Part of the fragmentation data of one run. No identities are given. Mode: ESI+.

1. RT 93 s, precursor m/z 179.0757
strong (>30%): 91.047 177.052 117.938 99.076 142.102 138.112 161.961
medium (5-30%): 137.064

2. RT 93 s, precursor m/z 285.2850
strong (>30%): 201.027 223.099 265.291 91.056 283.147 155.142 215.967 163.036 197.191 265.259 144.107 238.079 265.071 251.198 267.223 227.089 211.038 257.249
medium (5-30%): 162.998

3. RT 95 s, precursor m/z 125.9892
strong (>30%): 115.030

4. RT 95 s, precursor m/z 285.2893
strong (>30%): 225.211 265.241 192.944 109.104 263.944 266.151 224.204 258.243 247.127 266.245 267.155 123.116 201.970 225.114 283.146 195.059 243.238 167.140 253.062 212.002 223.044 223.100

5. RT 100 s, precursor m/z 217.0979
strong (>30%): 170.112 205.068 153.030 128.983 125.983 175.011 194.945 188.123 191.060

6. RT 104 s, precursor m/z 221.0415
strong (>30%): 181.023 174.990 203.015 189.134

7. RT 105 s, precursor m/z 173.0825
strong (>30%): 113.958 118.018 158.006 140.123 131.999 155.073 157.079 115.036 143.115

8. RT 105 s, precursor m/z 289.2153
strong (>30%): 289.218 140.043 143.055 273.207 214.933 229.127 144.099 207.068 273.078 273.131 228.173 202.140 269.940 115.055 139.037 271.250
medium (5-30%): 209.109

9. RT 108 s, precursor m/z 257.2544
strong (>30%): 199.096 219.211 239.176 170.999 133.067 195.105 255.119 195.941 223.091 238.899

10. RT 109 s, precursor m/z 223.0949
strong (>30%): 223.092 187.787 143.956 183.988 141.956 221.078 135.876 140.105 177.010
medium (5-30%): 200.993 148.976 159.921 189.019 221.116 153.011 178.948 184.040 205.262 120.922 170.058 197.250

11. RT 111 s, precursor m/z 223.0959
strong (>30%): 223.095 147.048 207.063 178.116 189.019 103.056 157.032 123.834 151.033 180.116
medium (5-30%): 163.102 200.970 179.071 169.065 126.957 137.057 195.067 127.979 187.825
weak (<5%): 132.034

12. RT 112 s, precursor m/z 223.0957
strong (>30%): 223.094 148.049
medium (5-30%): 180.135 221.045 182.997 142.967 162.968 174.996 221.081 154.981 161.048 207.134 125.098 104.056 160.947 159.971 155.996 158.164 96.937 127.932 206.149 203.169

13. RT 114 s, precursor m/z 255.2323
strong (>30%): 128.987 219.209 94.093 253.148 195.103 251.069 197.054 148.057 163.062 237.220 212.992 239.143 235.131
medium (5-30%): 107.081

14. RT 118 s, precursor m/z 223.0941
strong (>30%): 223.093
medium (5-30%): 204.063 221.082 193.066 216.178 131.041 171.126 186.986 138.962 182.964 207.098 184.078 175.062 133.037 179.066 153.906 205.025 207.051 135.003 185.078 198.914 113.988

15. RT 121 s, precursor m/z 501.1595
strong (>30%): 391.099 211.068 340.964 235.091 409.071 137.052 291.806 367.097 454.988 490.459 463.012 313.071
medium (5-30%): 404.671 346.354 434.941

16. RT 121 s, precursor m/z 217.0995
strong (>30%): 144.081 78.938 183.102 99.043 215.082 174.990 201.106 202.075 199.062
medium (5-30%): 123.078 199.097 121.062 146.171 183.026 204.945

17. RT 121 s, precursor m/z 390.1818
strong (>30%): 306.747 236.916 256.277 235.085 149.032 235.287 165.091 197.224 240.999 330.169 363.017
medium (5-30%): 347.099 306.991 354.085

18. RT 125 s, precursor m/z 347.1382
strong (>30%): 185.081 139.042
medium (5-30%): 185.116 126.070 323.868 149.068 123.041 153.060 110.037 151.096 251.094 133.010 125.061 314.012 345.247 113.933 155.105 309.861 329.197 194.120 333.286 345.141

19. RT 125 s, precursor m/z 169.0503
strong (>30%): 169.051 97.031 126.954 149.965 130.025 140.990 109.029 167.110 167.071 134.059
medium (5-30%): 110.974 138.983 150.022

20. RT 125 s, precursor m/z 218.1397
strong (>30%): 183.098 123.091 111.077 181.079 141.091 188.959 130.006 216.093 174.988 204.897
medium (5-30%): 181.125

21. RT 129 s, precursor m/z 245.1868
strong (>30%): 227.957 204.931 201.049 96.121 132.029 185.989 172.940 100.991 158.916 84.868 151.045 242.078 227.018
medium (5-30%): 229.209

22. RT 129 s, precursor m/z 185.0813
strong (>30%): 153.054 185.080 139.034 110.037 135.016 113.963 95.125 126.995 131.977 125.990 161.966 183.096
medium (5-30%): 117.960 156.133 155.038 165.091 166.080 115.964 158.800

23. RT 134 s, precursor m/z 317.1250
strong (>30%): 263.089 244.061 133.030 251.094 145.100 227.090 105.071 167.032 194.055 169.200 252.091 171.989 207.171 225.069 209.074 198.085 298.174 102.088 153.126 178.906 195.061 315.229

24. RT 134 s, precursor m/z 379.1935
strong (>30%): 379.196 204.202 372.684 318.222 377.220 170.063 232.083 267.057 331.142 346.201 377.189 303.119 316.970 252.186 181.041 137.059 155.070 363.092 164.069 221.077 289.105 355.209

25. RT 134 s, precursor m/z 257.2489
strong (>30%): 257.245 239.173 101.017 157.993 96.055 243.092 155.070 239.145 241.100 243.070 138.060 255.115 249.890
medium (5-30%): 255.229 248.869

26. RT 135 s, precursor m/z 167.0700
strong (>30%): 125.985 126.956 141.052 111.048 115.027 150.078 128.989 120.083 151.042 149.961 152.098 110.035
medium (5-30%): 131.098 142.858 103.963

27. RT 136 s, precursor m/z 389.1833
strong (>30%): 356.091 193.079 225.147 372.174 137.064 330.035 346.238 213.116 163.072 295.065 387.163 315.074 195.039 159.079 387.043 375.147 328.046 385.862 276.979 343.175
medium (5-30%): 137.087 345.184

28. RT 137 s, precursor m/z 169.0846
strong (>30%): 156.990 111.052 167.104 105.071 149.963 125.956 144.961 128.983 125.983 151.096 121.977 133.067
medium (5-30%): 131.150

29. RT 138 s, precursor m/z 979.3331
strong (>30%): 501.155 502.160
medium (5-30%): 972.823 401.055 244.126 548.925 703.668 197.040 364.048 440.986 111.048 783.842 317.088 471.114 796.727 436.691 503.162 893.194 439.966 629.141 752.169 773.136

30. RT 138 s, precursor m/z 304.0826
strong (>30%): 137.058 122.034
medium (5-30%): 266.709 207.068 277.075 189.123 138.077 138.058 232.092 268.071 167.112 191.101 285.281 239.056 253.084 142.119 136.984 185.116 76.888 185.083 302.204 226.056

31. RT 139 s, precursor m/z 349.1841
strong (>30%): 185.082 349.181 153.056 211.077 266.050 97.068 200.987 259.064 278.083
medium (5-30%): 197.963 105.065 186.086 106.063 110.037 125.057 165.068 221.068 127.042 95.011 156.061 187.092 188.062

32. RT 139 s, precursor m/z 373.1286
strong (>30%): 373.124 171.108 165.070 181.049 273.055 216.075 315.123 246.973 265.258 277.132 293.184 357.215
medium (5-30%): 232.019 371.072 281.071 203.075
weak (<5%): 172.867

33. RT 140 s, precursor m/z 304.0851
strong (>30%): 137.057 268.066 260.065
medium (5-30%): 197.079 287.096 138.062 285.900 212.057 285.143 249.975 254.035 301.136 288.010 151.035 269.136 159.981 139.121 238.060 273.114 214.181 157.082

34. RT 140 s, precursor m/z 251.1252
strong (>30%): 251.123
medium (5-30%): 233.081 216.067 159.988 210.059 165.006 249.102 249.221 133.104 217.095 213.151 215.056 105.077 191.074 168.039 227.953 121.031 99.043
weak (<5%): 217.124 186.108

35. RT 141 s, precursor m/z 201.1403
strong (>30%): 131.090 167.037 185.980 95.090 171.100 99.005 181.079

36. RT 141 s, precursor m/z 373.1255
strong (>30%): 373.123 259.023
medium (5-30%): 163.092 205.036 185.083 319.203 154.063 355.010 248.056 356.144 304.065 339.080 220.093 331.080 358.167 301.105 285.284 278.937 257.127 356.688 132.143 182.033

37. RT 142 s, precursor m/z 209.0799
strong (>30%): 209.079 151.039 122.067 135.007
medium (5-30%): 163.039 153.089 144.958 194.053 149.060 190.975 174.987 191.098 197.068 192.082

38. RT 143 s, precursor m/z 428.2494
strong (>30%): 411.222 411.158 134.040
medium (5-30%): 338.030 160.102 244.042 367.051 154.907 115.038 393.266 426.278 296.129 334.173 428.249 99.045 365.010 367.192 426.237 330.994 399.248 274.069 340.030

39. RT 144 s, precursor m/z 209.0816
strong (>30%): 207.176 123.950 161.968 99.045 154.100 192.063 152.079 191.033 165.096 153.089 179.057 184.061 115.953

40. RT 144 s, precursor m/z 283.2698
strong (>30%): 281.136 245.219 281.100 127.039 243.126 221.076 199.011 253.088
medium (5-30%): 130.052 281.249 265.161 76.902 92.104 247.133 227.038 245.808 201.179

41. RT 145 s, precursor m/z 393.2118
strong (>30%): 393.208
medium (5-30%): 149.022 384.698 353.094 277.172 283.061 335.229 114.097 175.135 354.149 305.108 360.265 130.115 214.024 251.044 370.027 387.686 391.280 249.083 255.086 337.167 202.891

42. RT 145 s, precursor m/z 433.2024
strong (>30%): 433.203
medium (5-30%): 209.080 386.136 411.154 431.142 176.027 303.096 205.085 269.970 401.120 185.167 341.081 103.050 430.245 393.239 139.061 415.107 201.004 238.903
weak (<5%): 299.189 268.207

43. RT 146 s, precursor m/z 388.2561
strong (>30%): 371.226 372.230
medium (5-30%): 305.125 333.028 223.121 177.111 283.272 193.090 218.078 225.147 373.231 369.258 168.150 341.140 169.024 283.175 148.095 312.152 370.184 371.077 255.160 372.020

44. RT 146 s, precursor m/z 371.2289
strong (>30%): 369.184 133.085 221.137 352.122 177.111 205.074 221.033 279.942 327.347 369.297 371.227 353.094 285.053 369.361 250.725
medium (5-30%): 356.241 353.999 142.079 210.969 351.025 134.885 309.206

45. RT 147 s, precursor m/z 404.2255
strong (>30%): 225.144 389.357 347.106 218.055 385.228 189.129 235.116 389.078 401.152 363.210 187.005 233.033 205.071 252.035 350.119 207.143 325.140 146.101 351.196 147.113 381.216 189.093

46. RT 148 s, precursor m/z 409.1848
strong (>30%): 409.183
medium (5-30%): 197.974 297.003 178.060 285.029 345.110 223.047 268.070 120.087 136.075 360.367 209.090 351.222 293.989 394.182 262.140 390.379 125.040 163.072 197.227 318.244 407.105

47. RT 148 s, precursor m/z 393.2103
strong (>30%): 393.208
medium (5-30%): 377.267 199.070 240.082 223.091 281.127 264.112 309.024 343.135 349.661 289.885 311.165 199.141 261.007 331.207 279.123 167.068 281.179 331.236 212.060 319.089 150.906

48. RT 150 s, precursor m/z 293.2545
strong (>30%): 160.134 260.095 273.220 253.097 123.049 213.055 262.314 142.121 209.080 291.113 123.116
medium (5-30%): 165.052 199.177 230.053 278.176 204.154 156.977 181.049 291.082 139.042 262.040 275.237

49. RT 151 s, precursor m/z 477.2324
strong (>30%): 477.228 293.094
medium (5-30%): 287.106 323.148 158.134 181.082 209.057 322.068 205.082 206.109 225.045 267.113 279.123 388.933 181.100 209.080 457.265 283.144 429.114 347.080 222.144 294.126

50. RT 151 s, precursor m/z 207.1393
strong (>30%): 105.076 207.138 126.903 137.094 205.033 144.090 96.086 175.038 205.086 152.081 149.099 167.104 100.965 90.017 141.093

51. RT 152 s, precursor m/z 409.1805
strong (>30%): 409.181 407.186
medium (5-30%): 251.097 94.043 308.087 389.365 130.970 211.073 246.051 124.041 329.074 181.015 250.064 139.054 357.159 391.193 281.125 253.084 391.996 121.064 132.102 369.133

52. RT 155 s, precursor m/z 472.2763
strong (>30%): 455.245
medium (5-30%): 472.277 133.085 243.114 307.078 456.245 346.112 469.207 162.102 311.941 195.125 342.004 193.090 457.249 301.033 470.212 116.982 349.177 419.134 294.108 193.821 469.479

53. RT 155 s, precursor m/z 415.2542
strong (>30%): 415.249 177.112 178.118 97.070 221.130 370.708 157.179 185.124 221.027 342.129 382.954 272.073 134.093 297.136 298.201 413.150 230.065 225.108 343.053 393.001 133.088 219.117

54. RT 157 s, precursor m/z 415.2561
strong (>30%): 415.252 413.177 239.153 255.121 177.110 364.371 283.177 309.193 263.046 271.095 315.067 221.139 117.055 253.122 322.096 372.154 381.056 235.112 343.064 133.088 383.056 395.202

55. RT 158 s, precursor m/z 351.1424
strong (>30%): 351.139
medium (5-30%): 309.994 255.045 224.002 207.062 169.076 108.083 182.093 265.992 349.200 217.934 255.074 273.118 332.709 192.068 304.083 158.124 202.202 203.069 261.110 349.236 333.177

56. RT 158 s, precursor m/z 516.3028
strong (>30%): 499.272 500.280
medium (5-30%): 455.252 309.066 134.019 305.164 231.922 174.974 304.173 407.273 487.022 458.130 513.262 146.998 371.230 411.215 129.055 167.079 163.034 495.221 199.056 437.237

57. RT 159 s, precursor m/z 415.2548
strong (>30%): 415.253
medium (5-30%): 371.225 177.110 175.096 407.953 308.971 145.830 300.188 395.139 404.683 162.090 298.112 327.198 356.231 413.265 267.178 248.085 109.027 193.085 274.069 313.092 229.115

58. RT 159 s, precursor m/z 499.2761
strong (>30%): 499.277 305.159 137.056 477.678 209.267 99.047
medium (5-30%): 133.086 287.150 151.096 159.076 212.084 250.073 261.132 183.082 153.060 241.082 497.226 153.013 242.100 420.089 124.049 329.071

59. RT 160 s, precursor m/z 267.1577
strong (>30%): 267.161 265.133 166.095
medium (5-30%): 94.983 239.183 227.014 247.130 123.036 143.861 85.929 130.998 204.103 157.064 250.108 109.068 141.077 200.108 249.105 251.119 250.146 96.053 195.017

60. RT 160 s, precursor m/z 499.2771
strong (>30%): 499.276 271.096 177.114
medium (5-30%): 349.334 133.083 136.082 134.088 309.174 287.151 121.077 245.062 195.125 225.034 393.207 137.063 88.047 298.119 414.113 247.020 481.142 99.045 83.939

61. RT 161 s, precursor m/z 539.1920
strong (>30%): 539.190 537.232
medium (5-30%): 338.974 536.234 375.136 239.075 148.980 281.142 415.074 283.151 401.036 281.082 181.092 252.129 483.156 199.051 223.103 369.323 227.071 267.152 297.065 207.105

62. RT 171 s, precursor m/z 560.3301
strong (>30%): 543.301 560.330
medium (5-30%): 544.297 181.050 305.159 503.297 437.225 287.150 177.111 265.145 261.129 239.147 243.129 365.656 556.622 345.080 199.090 283.167 240.177 455.220 404.054 501.133

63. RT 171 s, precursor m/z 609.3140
strong (>30%): 609.307
weak (<5%): 181.052 190.101 120.078 367.180 497.860 295.109 391.118 469.716 549.205 588.521 321.126 334.180 483.012 606.202 221.057 327.217 496.471 606.352 330.856 565.294 119.049

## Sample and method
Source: Homo sapiens
Mass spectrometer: maXis
Method: electrospray ionization (positive), C18 reverse phase, maXis Impact
Material: skin swab
Extract: ethanol-water (1:1)
Clinical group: healthy
Title: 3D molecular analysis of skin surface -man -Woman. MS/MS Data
